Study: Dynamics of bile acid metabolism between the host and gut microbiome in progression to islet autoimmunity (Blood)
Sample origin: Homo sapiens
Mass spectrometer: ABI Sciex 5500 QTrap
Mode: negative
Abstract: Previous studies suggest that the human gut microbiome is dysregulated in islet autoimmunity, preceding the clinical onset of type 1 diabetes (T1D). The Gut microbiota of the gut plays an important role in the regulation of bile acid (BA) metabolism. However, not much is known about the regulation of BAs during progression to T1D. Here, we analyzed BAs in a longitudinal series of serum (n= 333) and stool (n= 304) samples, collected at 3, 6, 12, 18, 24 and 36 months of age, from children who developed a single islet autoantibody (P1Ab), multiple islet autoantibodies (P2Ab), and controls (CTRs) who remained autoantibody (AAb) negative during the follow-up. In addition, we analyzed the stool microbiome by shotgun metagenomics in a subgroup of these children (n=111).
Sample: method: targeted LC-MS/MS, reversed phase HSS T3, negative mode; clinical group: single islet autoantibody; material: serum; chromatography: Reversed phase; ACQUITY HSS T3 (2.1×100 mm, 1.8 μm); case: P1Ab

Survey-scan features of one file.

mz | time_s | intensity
395.300 | 626 | 1.2e5
391.303 | 627 | 5.6e3
391.305 | 627 | 5.1e3
391.300 | 627 | 4.6e3
74.002 | 629 | 7.3e1
74.002 | 641 | 2.5e2
347.100 | 655 | 8.8e3
343.200 | 656 | 1.7e4
74.002 | 666 | 4.7e6
391.306 | 702 | 1.0e5
391.308 | 702 | 1.0e5
391.307 | 702 | 9.9e4
389.300 | 703 | 1.7e4
395.301 | 842 | 5.4e4
395.302 | 842 | 3.6e4
391.302 | 843 | 5.5e5
391.301 | 843 | 1.2e5
395.302 | 869 | 7.3e4
379.300 | 1038 | 1.6e3
379.300 | 1052 | 1.3e5
375.300 | 1062 | 6.3e3
